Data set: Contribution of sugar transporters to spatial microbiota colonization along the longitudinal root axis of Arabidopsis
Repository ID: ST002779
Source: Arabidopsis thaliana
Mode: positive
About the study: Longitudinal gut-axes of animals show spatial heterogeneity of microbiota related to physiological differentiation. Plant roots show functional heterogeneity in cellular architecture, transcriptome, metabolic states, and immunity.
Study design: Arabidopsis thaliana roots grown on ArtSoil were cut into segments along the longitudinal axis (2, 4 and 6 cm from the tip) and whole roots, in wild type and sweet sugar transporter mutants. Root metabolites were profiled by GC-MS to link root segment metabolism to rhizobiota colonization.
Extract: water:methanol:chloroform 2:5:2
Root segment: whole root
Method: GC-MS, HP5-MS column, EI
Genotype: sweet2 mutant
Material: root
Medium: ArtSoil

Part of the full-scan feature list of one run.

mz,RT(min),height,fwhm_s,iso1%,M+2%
124.0,5.97,2.6e3,2,-,-
174.9,5.97,2.5e3,1,-,-
178.9,5.97,2.5e3,1,-,-
85.0,5.97,2.4e3,1,-,-
154.0,6.00,6.2e3,1,-,-
113.1,6.00,4.5e3,1,-,-
171.1,6.00,4.2e3,1,18,-
97.0,6.00,4.1e3,1,-,-
115.0,6.00,3.8e3,4,-,-
87.0,6.00,3.3e3,3,-,-
71.0,6.00,2.9e3,6,-,-
229.0,6.07,3.0e3,1,24,12
174.0,6.10,9.8e3,1,15,9
89.0,6.10,2.3e3,2,-,-
228.0,6.11,4.8e3,1,-,-
97.0,6.11,5.7e3,2,-,-
128.1,6.11,4.8e3,2,-,-
85.0,6.14,2.2e3,3,-,-
151.0,6.14,1.8e4,1,20,6
166.0,6.14,5.1e3,1,-,-
71.1,6.14,3.2e3,2,-,-
123.9,6.17,2.3e3,1,-,-
279.1,6.17,2.0e4,1,31,22
193.0,6.17,1.1e4,1,22,13
247.0,6.17,1.0e4,1,26,-
133.0,6.17,1.0e4,2,-,-
263.0,6.17,6.7e3,1,-,-
249.0,6.17,3.3e3,1,21,17
211.0,6.17,3.0e3,1,17,-
299.1,6.17,2.7e3,1,-,-
87.0,6.17,2.7e3,2,-,-
114.9,6.17,2.6e3,2,-,-
162.9,6.17,2.4e3,1,20,-
203.0,6.17,2.3e3,1,-,-
189.0,6.17,1.1e4,1,22,-
176.9,6.17,6.0e3,1,-,-
265.0,6.17,6.0e3,1,29,20
140.0,6.17,4.8e3,1,-,-
205.0,6.17,3.9e3,1,-,-
119.0,6.17,3.6e3,2,-,-
